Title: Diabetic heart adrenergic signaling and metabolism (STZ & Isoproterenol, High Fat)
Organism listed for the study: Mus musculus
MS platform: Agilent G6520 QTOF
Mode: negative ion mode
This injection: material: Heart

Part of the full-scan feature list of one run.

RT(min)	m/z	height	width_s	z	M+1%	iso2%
15.37	420.222	8.0e2	5	-	-	-
15.37	548.260	7.1e2	12	-	-	-
15.39	402.118	1.1e3	12	-	-	-
15.39	500.242	8.6e2	36	-	-	-
15.39	574.294	8.6e2	13	-	-	-
15.39	177.021	7.8e2	10	-	-	-
15.39	365.871	7.7e2	7	-	-	-
15.39	248.027	7.5e2	17	-	-	-
15.41	276.034	1.4e3	36	-	-	-
15.41	465.237	9.4e2	25	-	-	-
15.41	546.284	8.8e2	26	-	-	-
15.42	531.274	1.2e3	17	-	-	-
15.42	607.343	1.1e3	22	-	-	-
15.42	514.264	1.0e3	11	-	-	-
15.42	256.946	9.5e2	34	-	-	-
15.42	291.084	8.1e2	22	-	-	-
15.44	531.265	1.0e3	14	-	-	-
15.44	431.258	8.5e2	11	-	-	-
15.44	729.331	8.0e2	46	-	-	-
15.44	414.235	7.1e2	12	-	-	-
15.46	937.966	1.4e3	455	-	-	-
15.46	443.117	1.2e3	11	-	-	-
15.46	624.375	8.0e2	26	-	-	-
15.46	293.877	7.8e2	14	-	-	-
15.46	414.230	7.0e2	17	-	-	-
15.47	209.921	1.3e3	85	-	-	-
15.47	278.138	1.3e3	128	-	-	-
15.47	419.190	1.2e3	9	-	-	-
15.47	691.946	1.1e3	273	-	-	-
15.47	514.269	1.1e3	30	-	-	-
15.47	545.261	9.0e2	6	-	-	-
15.47	409.259	8.7e2	44	-	-	-
15.47	311.888	7.2e2	24	-	-	-
15.47	230.904	7.1e2	29	-	-	-
15.49	419.250	1.1e3	7	-	-	-
15.49	477.305	1.1e3	15	-	-	-
15.49	547.272	1.1e3	12	-	-	-
15.49	257.913	8.6e2	4	-	-	-
15.49	275.087	8.0e2	5	-	-	-
15.51	418.214	1.2e3	16	-	-	-
15.51	709.325	1.1e3	24	-	-	-
15.51	417.158	1.0e3	8	-	-	-
15.51	328.942	9.3e2	55	-	-	-
15.51	565.267	7.9e2	8	-	-	-
15.52	316.046	1.0e3	126	-	-	-
15.52	248.956	7.9e2	29	-	-	-
15.52	259.904	7.8e2	51	-	-	-
15.52	511.274	7.3e2	9	-	-	-
15.54	293.873	9.6e2	76	-	-	-
15.54	681.319	7.1e2	12	-	-	-
15.56	607.348	1.1e3	54	-	-	-
15.56	319.073	7.7e2	9	-	-	-
15.56	275.036	7.4e2	7	-	-	-
15.57	141.005	8.3e2	44	-	-	-
15.57	288.053	8.2e2	22	-	-	-
15.57	500.246	7.4e2	8	-	-	-
15.59	405.141	1.3e3	12	-	-	-
15.59	274.865	8.8e2	12	-	-	-
15.59	402.977	8.6e2	11	-	-	-
15.59	417.246	7.7e2	40	-	-	-
15.61	233.030	1.2e3	8	-	-	-
15.61	304.153	9.7e2	34	-	-	-
15.61	259.966	8.5e2	34	-	-	-
15.61	360.125	8.1e2	31	-	-	-
15.62	446.227	1.2e3	13	-	-	-
15.62	419.254	1.2e3	28	-	-	-
15.62	390.109	1.2e3	43	-	-	-
15.62	404.209	1.2e3	19	-	-	-
15.62	419.188	1.2e3	6	-	-	-
15.62	275.092	7.8e2	9	-	-	-
15.64	291.084	9.1e2	11	-	-	-
15.64	248.031	9.1e2	53	-	-	-
15.64	415.155	8.3e2	11	-	-	-
15.64	556.304	8.1e2	28	-	-	-
15.64	458.201	7.7e2	8	-	-	-
15.64	367.050	7.0e2	22	-	-	-
15.66	519.259	1.1e3	14	-	-	-
15.66	506.268	9.0e2	6	-	-	-
15.66	591.301	8.7e2	7	-	-	-
15.67	619.315	1.1e3	30	-	-	-
15.69	460.282	8.0e2	9	-	-	-
15.69	1121.974	7.7e2	164	-	-	-
15.69	333.089	7.6e2	5	-	-	-
15.69	558.291	7.6e2	37	-	-	-
15.69	643.335	7.2e2	15	-	-	-
15.70	527.256	1.3e3	68	-	-	-
15.70	543.267	1.1e3	74	-	-	-
15.70	289.895	9.7e2	11	-	-	-
15.70	699.342	8.2e2	13	1	70	-
15.72	474.240	1.3e3	12	-	-	-
15.72	177.025	8.8e2	14	-	-	-
15.72	663.328	8.5e2	33	-	-	-
15.72	261.116	7.0e2	7	-	-	-
15.74	661.342	1.1e3	130	-	-	-
15.74	217.089	8.8e2	10	-	-	-
15.74	618.315	8.3e2	46	-	-	-
15.74	211.918	7.2e2	53	-	-	-
15.75	211.065	1.3e3	60	-	-	-
15.75	257.912	9.8e2	32	-	-	-
15.75	638.313	7.3e2	11	-	-	-
15.75	392.213	7.1e2	17	-	-	-
15.77	636.327	1.1e3	78	-	-	-
15.77	415.152	1.0e3	40	-	-	-
15.77	136.882	1.0e3	107	-	-	-
15.77	485.241	9.9e2	25	-	-	-
15.79	671.305	1.2e3	37	-	-	-
15.79	464.254	1.0e3	36	-	-	-
15.79	465.234	1.0e3	24	-	-	-
15.79	195.021	9.2e2	30	-	-	-
15.79	458.194	8.9e2	11	-	-	-
15.79	518.264	8.3e2	20	-	-	-
15.80	331.082	1.3e3	12	-	-	-
15.80	116.952	1.2e3	54	-	-	-
15.80	565.254	1.1e3	9	-	-	-
15.80	196.982	1.0e3	30	-	-	-
15.80	401.176	9.9e2	26	-	-	-
15.80	259.962	8.0e2	18	-	-	-
15.80	559.295	7.1e2	7	-	-	-
15.82	547.282	9.5e2	55	-	-	-
15.82	304.048	8.6e2	16	-	-	-
15.82	192.057	8.3e2	66	-	-	-
15.84	405.134	1.1e3	6	-	-	-
15.84	389.107	1.1e3	42	-	-	-
15.84	460.207	1.0e3	15	-	-	-
15.84	346.075	8.9e2	20	-	-	-
15.84	256.943	8.3e2	16	-	-	-
15.84	546.291	7.6e2	5	-	-	-
15.84	563.318	7.0e2	18	-	-	-
15.85	409.260	1.1e3	80	-	-	-
15.85	275.089	1.0e3	22	-	-	-
15.85	544.273	9.3e2	55	-	-	-
15.85	318.244	8.5e2	69	-	-	-
15.85	643.326	8.4e2	20	-	-	-
15.85	984.957	7.2e2	67	-	-	-
15.87	402.118	1.1e3	24	-	-	-
15.87	619.316	9.9e2	44	-	-	-
15.87	415.159	9.1e2	8	-	-	-
15.87	460.282	8.9e2	22	-	-	-
15.87	291.202	7.2e2	10	-	-	-
15.89	312.888	1.2e3	71	-	-	-
15.89	418.210	1.2e3	36	-	-	-
15.90	431.158	1.1e3	39	-	-	-
15.90	445.234	1.0e3	6	-	-	-
15.90	514.265	9.7e2	10	-	-	-
15.90	506.276	8.3e2	7	-	-	-
15.92	431.252	9.5e2	23	-	-	-
15.92	333.090	7.3e2	18	-	-	-
15.94	619.309	9.3e2	11	-	-	-
15.95	233.029	1.1e3	15	-	-	-
15.95	458.204	9.3e2	24	-	-	-
15.95	485.247	8.6e2	6	-	-	-
15.95	375.161	8.2e2	20	-	-	-
15.95	360.130	8.1e2	8	-	-	-
15.95	442.113	7.9e2	16	-	-	-
15.97	531.274	1.2e3	17	-	-	-
15.97	443.113	1.2e3	14	-	-	-
15.97	511.280	8.0e2	17	-	-	-
15.99	474.237	1.2e3	12	-	-	-
15.99	445.247	1.1e3	8	-	-	-
16.00	579.307	8.0e2	18	-	-	-
16.00	259.906	7.8e2	28	-	-	-
16.00	318.133	7.3e2	8	-	-	-
16.02	519.255	1.2e3	19	-	-	-
16.02	289.049	1.0e3	7	-	-	-
16.02	283.247	9.6e2	30	-	-	-
16.02	699.347	8.2e2	13	-	-	-
16.02	415.261	8.0e2	20	-	-	-
16.04	194.924	1.2e3	12	-	-	-
16.04	403.160	8.8e2	6	-	-	-
16.04	259.967	7.8e2	6	-	-	-
16.05	375.156	8.6e2	40	-	-	-
16.07	446.220	1.4e3	21	-	-	-
16.07	485.237	8.2e2	12	-	-	-
16.07	261.113	7.5e2	7	-	-	-
16.09	317.081	1.1e3	35	-	-	-
16.09	431.160	1.1e3	7	-	-	-
16.09	358.137	9.8e2	54	-	-	-
16.09	304.151	9.7e2	19	-	-	-
16.09	514.269	9.4e2	7	-	-	-
16.09	404.204	9.3e2	23	-	-	-
16.09	699.338	9.3e2	21	-	-	-
16.09	346.862	7.9e2	89	-	-	-
16.09	276.205	7.4e2	30	-	-	-
16.10	582.340	1.2e3	74	-	-	-
16.10	294.873	1.0e3	27	-	-	-
16.10	525.302	8.1e2	20	-	-	-
16.10	727.324	7.9e2	11	1	52	-
16.12	546.287	1.1e3	72	-	-	-
16.12	141.004	7.2e2	14	-	-	-
16.14	516.265	1.2e3	66	-	-	-
16.14	545.266	8.7e2	20	-	-	-
16.14	520.274	8.2e2	38	-	-	-
16.14	479.241	7.3e2	8	-	-	-
16.15	402.983	1.0e3	54	-	-	-
16.15	500.245	8.5e2	11	-	-	-
16.15	636.325	7.8e2	9	-	-	-
16.15	697.323	7.8e2	12	-	-	-
16.15	563.317	7.2e2	28	-	-	-
16.17	465.231	1.1e3	9	-	-	-
16.17	405.138	1.1e3	21	-	-	-
16.17	312.890	1.0e3	23	-	-	-
16.19	391.228	1.1e3	20	-	-	-
16.19	196.984	9.9e2	12	-	-	-
16.19	372.116	9.9e2	22	-	-	-
16.19	291.081	9.4e2	16	-	-	-
16.20	419.256	1.1e3	11	-	-	-
16.20	290.891	9.3e2	98	-	-	-
16.20	579.303	9.1e2	7	-	-	-
16.20	402.127	8.8e2	6	-	-	-
16.22	365.207	1.4e3	59	-	-	-
16.22	436.258	9.2e2	29	-	-	-
16.24	418.213	1.2e3	23	-	-	-
16.24	270.884	1.1e3	9	-	-	-
16.24	358.140	1.0e3	35	-	-	-
16.24	361.169	8.9e2	15	-	-	-
16.24	485.245	8.7e2	16	-	-	-
16.25	293.875	1.0e3	50	-	-	-
16.25	431.253	1.0e3	14	-	-	-
16.25	116.948	9.8e2	12	-	-	-
16.27	318.246	1.0e3	25	-	-	-
16.27	403.168	7.8e2	17	-	-	-
16.27	681.328	7.6e2	48	-	-	-
16.27	980.247	7.4e2	11	-	-	-
16.29	276.033	1.3e3	24	-	-	-
16.29	514.260	1.0e3	5	-	-	-
16.29	415.265	8.0e2	7	-	-	-
16.29	436.251	7.5e2	8	-	-	-
16.29	141.006	7.0e2	42	-	-	-
16.30	531.268	1.3e3	20	-	-	-
16.30	304.155	1.1e3	22	-	-	-
16.30	195.020	1.0e3	44	-	-	-
16.30	699.336	8.9e2	18	-	-	-
16.30	709.320	7.6e2	21	-	-	-
16.32	331.084	1.3e3	14	-	-	-
16.32	432.248	1.2e3	8	-	-	-
16.32	389.243	8.3e2	14	-	-	-
16.33	329.073	1.2e3	8	-	-	-
16.33	618.319	8.7e2	57	-	-	-
16.33	711.319	7.3e2	38	1	47	54
16.35	276.037	1.2e3	16	-	-	-
16.35	492.278	7.5e2	12	-	-	-
16.37	518.258	8.3e2	6	-	-	-
16.38	331.089	1.3e3	22	-	-	-
16.38	316.045	9.8e2	10	-	-	-
16.38	558.298	8.8e2	13	-	-	-
16.38	332.097	8.1e2	8	-	-	-
16.38	479.246	7.9e2	14	-	-	-
16.40	532.284	1.3e3	12	1	56	-
16.40	420.222	8.6e2	7	-	-	-
16.40	663.325	8.0e2	13	-	-	-
16.42	459.278	1.4e3	4	-	-	-
16.42	514.270	1.2e3	10	-	-	-
16.42	402.123	8.3e2	10	-	-	-
16.42	506.271	8.3e2	9	-	-	-
16.42	443.112	7.8e2	7	-	-	-
16.42	346.859	7.8e2	20	-	-	-
16.42	548.257	7.6e2	9	-	-	-
16.42	285.084	7.4e2	10	-	-	-
16.42	333.158	7.3e2	12	-	-	-
16.42	729.326	7.3e2	30	-	-	-
16.43	274.866	1.2e3	71	-	-	-
16.43	431.155	1.1e3	25	-	-	-
16.43	465.230	1.0e3	9	-	-	-
16.43	519.256	1.0e3	6	-	-	-
16.43	431.255	9.3e2	27	-	-	-
16.43	545.265	8.5e2	18	-	-	-
16.43	372.118	7.7e2	24	-	-	-
16.43	403.158	7.3e2	10	-	-	-
16.43	291.087	7.0e2	5	-	-	-
16.45	432.242	1.3e3	18	-	-	-
16.45	211.067	1.1e3	34	-	-	-
16.45	464.256	1.1e3	18	-	-	-
16.45	401.177	1.0e3	39	-	-	-
16.45	500.243	8.8e2	19	-	-	-
16.45	636.334	8.1e2	23	-	-	-
16.45	217.088	7.2e2	48	-	-	-
16.47	518.264	9.8e2	24	-	-	-
16.47	458.204	9.1e2	19	-	-	-
16.47	304.151	8.2e2	17	-	-	-
16.47	528.263	7.2e2	21	-	-	-
16.48	543.274	8.3e2	16	-	-	-
16.48	451.287	7.7e2	20	-	-	-
16.48	417.253	7.1e2	11	-	-	-
16.50	464.248	1.1e3	8	-	-	-
16.50	485.243	9.5e2	7	-	-	-
16.50	256.946	9.0e2	44	-	-	-
16.50	603.933	8.6e2	85	-	-	-
16.50	248.960	8.1e2	22	-	-	-
16.50	290.048	7.1e2	16	-	-	-
16.52	637.321	1.3e3	142	-	-	-
16.52	402.116	9.1e2	20	-	-	-
16.52	294.871	7.9e2	13	-	-	-
16.52	392.220	7.5e2	8	-	-	-
16.52	248.033	7.1e2	21	-	-	-
16.53	252.998	1.2e3	12	-	-	-
16.53	138.929	8.9e2	108	-	-	-
16.53	643.331	8.5e2	37	-	-	-
16.55	116.951	1.3e3	38	-	-	-
16.55	389.108	9.6e2	12	-	-	-
16.55	275.091	9.4e2	27	-	-	-
16.55	272.870	8.6e2	39	-	-	-
16.55	493.296	8.4e2	9	-	-	-
16.55	478.279	8.2e2	19	-	-	-
16.55	391.221	7.9e2	8	-	-	-
16.55	318.129	7.5e2	14	-	-	-
16.55	547.281	7.4e2	10	-	-	-
16.55	556.298	7.3e2	11	-	-	-
16.55	691.340	7.1e2	11	1	63	-
16.57	445.236	1.1e3	6	-	-	-
16.57	257.912	1.0e3	28	-	-	-
16.57	727.332	1.0e3	42	-	-	-
16.57	390.112	9.4e2	10	-	-	-
16.57	360.125	9.1e2	22	-	-	-
16.57	492.289	7.8e2	8	-	-	-
16.58	516.271	9.1e2	8	-	-	-
16.60	474.236	1.2e3	16	-	-	-
16.60	475.265	1.2e3	6	-	-	-
16.60	527.255	9.1e2	13	-	-	-
16.60	460.210	9.0e2	12	-	-	-
16.60	276.205	7.8e2	11	-	-	-
16.62	341.013	1.1e3	145	-	-	-
16.62	465.234	1.0e3	9	-	-	-
16.62	582.346	9.7e2	10	-	-	-
16.62	208.059	8.9e2	45	-	-	-
16.62	415.154	7.9e2	32	-	-	-
16.63	532.286	1.3e3	45	-	-	-
16.63	419.257	1.1e3	10	-	-	-
16.63	511.272	9.4e2	30	-	-	-
16.63	259.964	9.0e2	30	-	-	-
16.65	405.140	1.1e3	33	-	-	-
16.65	276.036	1.1e3	14	-	-	-
16.65	390.109	1.0e3	14	-	-	-
16.65	697.321	7.6e2	41	-	-	-
16.65	544.280	7.5e2	6	-	-	-
16.67	531.277	1.4e3	22	-	-	-
16.67	636.325	9.3e2	6	-	-	-
16.67	460.280	9.0e2	7	-	-	-
16.67	619.318	8.9e2	11	-	-	-
16.68	474.246	1.2e3	7	-	-	-
16.68	514.270	1.1e3	23	-	-	-
16.68	389.113	9.4e2	9	-	-	-
16.68	511.282	8.0e2	12	-	-	-
16.68	370.851	7.7e2	57	-	-	-
16.70	519.258	1.3e3	22	-	-	-
16.70	404.210	1.2e3	30	-	-	-
16.70	506.278	9.6e2	32	-	-	-
16.70	177.026	9.0e2	25	-	-	-
16.70	132.985	8.3e2	13	-	-	-
16.70	391.229	7.8e2	6	-	-	-
16.72	262.996	8.9e2	10	-	-	-
16.73	312.889	1.1e3	19	-	-	-
16.73	390.113	1.0e3	25	-	-	-
16.73	499.252	1.0e3	10	-	-	-
16.73	579.299	9.2e2	36	-	-	-
16.73	294.873	9.2e2	34	-	-	-
16.73	525.303	7.4e2	11	-	-	-
16.73	442.851	7.2e2	8	-	-	-
16.75	485.244	9.0e2	22	-	-	-
16.75	591.297	8.0e2	27	-	-	-
16.77	445.243	1.2e3	15	-	-	-
16.77	304.157	9.1e2	8	-	-	-
16.77	311.887	8.9e2	70	-	-	-
16.78	432.237	1.1e3	7	-	-	-
16.78	360.130	8.1e2	9	-	-	-
16.78	991.913	7.9e2	44	-	-	-
16.78	259.907	7.5e2	46	-	-	-
16.78	374.125	7.0e2	41	-	-	-
16.80	132.981	8.2e2	14	-	-	-
16.80	567.247	8.1e2	9	-	-	-
16.80	674.328	7.1e2	19	-	-	-
16.82	252.997	1.4e3	14	-	-	-
16.82	432.245	1.2e3	13	-	-	-
16.82	1004.970	1.1e3	290	-	-	-
16.82	312.887	1.0e3	7	-	-	-
16.82	543.275	1.0e3	18	-	-	-
16.82	275.086	9.2e2	14	-	-	-
16.82	727.327	8.8e2	106	-	-	-
16.82	533.279	7.5e2	18	-	-	-
16.82	248.032	7.3e2	31	-	-	-
16.83	636.328	1.1e3	60	-	-	-
16.83	544.276	9.6e2	54	-	-	-
16.85	502.238	1.3e3	29	-	-	-
16.85	293.875	1.1e3	51	-	-	-
16.85	375.163	1.0e3	9	-	-	-
16.85	417.249	8.4e2	16	-	-	-
16.85	506.271	8.0e2	7	-	-	-
16.85	248.958	7.9e2	14	-	-	-
16.87	418.215	1.2e3	12	-	-	-
16.87	474.232	1.1e3	11	-	-	-
16.87	270.892	9.2e2	9	-	-	-
16.87	259.965	7.8e2	6	-	-	-
16.88	464.256	1.2e3	20	-	-	-
16.88	403.162	8.3e2	20	-	-	-
16.90	607.349	1.0e3	35	-	-	-
16.90	256.946	9.2e2	90	-	-	-
16.90	358.142	7.3e2	8	-	-	-
16.90	984.953	7.1e2	45	-	-	-
16.92	321.177	1.1e3	138	-	-	-
16.92	389.108	1.1e3	64	-	-	-
16.92	289.047	1.0e3	8	-	-	-
